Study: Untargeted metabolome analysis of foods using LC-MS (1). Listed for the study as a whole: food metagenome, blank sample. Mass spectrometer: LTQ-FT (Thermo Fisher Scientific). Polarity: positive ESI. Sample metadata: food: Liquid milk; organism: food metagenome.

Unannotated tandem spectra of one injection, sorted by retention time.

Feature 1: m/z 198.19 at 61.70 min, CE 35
Peak m/z;Abund
106.992;100
96.870;90
93.045;79
110.940;78
82.972;68
121.066;64
80.946;57
180.026;54
95.028;51
68.909;47
128.063;41
100.031;38
113.970;31
149.117;31

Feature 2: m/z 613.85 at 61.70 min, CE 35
Peak m/z;Abund
595.668;100
596.371;78
567.027;60
525.494;47
540.408;35
398.923;34
309.344;28
597.292;25
323.067;25
557.664;20
558.544;19
499.819;17
301.225;12
326.136;12

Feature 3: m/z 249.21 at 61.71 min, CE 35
Peak m/z;Abund
173.103;100
231.198;21
116.989;16
100.955;6
191.068;5
174.956;4
212.950;4
232.155;3
203.227;2

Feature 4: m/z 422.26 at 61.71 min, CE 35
Peak m/z;Abund
386.955;100
274.757;75
185.152;57
229.009;48
391.272;46
271.080;44
373.182;44
343.058;37
311.125;34
260.915;33
380.828;30
158.919;26
277.081;22
348.006;17

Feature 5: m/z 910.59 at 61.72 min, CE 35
Peak m/z;Abund
823.129;100
814.292;77
825.382;52
741.424;52
742.987;38
730.115;37
760.260;35
719.286;29
604.533;25
868.424;21
559.606;16
326.147;15
892.248;15
880.659;15

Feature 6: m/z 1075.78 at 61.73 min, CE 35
Peak m/z;Abund
754.167;100
903.625;83
857.345;79
978.684;55
647.063;18
779.112;16

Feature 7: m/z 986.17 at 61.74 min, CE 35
Peak m/z;Abund
946.615;100
942.743;92
969.514;80
937.477;71
786.639;67
965.881;53
850.983;52
970.238;52
534.014;35
849.391;33
742.890;27
792.172;27
930.269;23
882.098;23

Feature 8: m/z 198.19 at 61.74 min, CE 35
Peak m/z;Abund
96.981;100
82.916;77
93.010;51
125.068;50
95.035;40
114.057;36
180.056;36
81.001;35
106.991;34
156.203;33
111.112;29
163.114;24
72.040;19
156.882;19

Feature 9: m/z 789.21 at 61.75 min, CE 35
Peak m/z;Abund
735.144;100
519.485;94
774.521;79
598.280;69
597.348;55
520.792;45
623.164;29
625.251;22
719.858;17

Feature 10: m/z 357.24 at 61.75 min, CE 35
Peak m/z;Abund
339.263;100
321.305;10
315.881;4
239.180;3
333.949;3
314.965;3
243.281;3
215.073;2
278.764;2
148.985;2

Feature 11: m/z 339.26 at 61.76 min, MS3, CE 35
Peak m/z;Abund
321.205;100
199.177;6
297.130;4
163.189;3
148.754;3
283.218;3
321.851;3
265.218;2
173.140;2
227.424;2
285.346;2

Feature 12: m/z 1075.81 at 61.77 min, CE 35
Peak m/z;Abund
942.732;100
900.405;88
953.443;44
1012.209;43
1029.677;28
720.643;28
1053.630;17
998.648;12
730.602;12
1034.741;11
983.795;10
895.892;10
831.414;6
1057.342;5
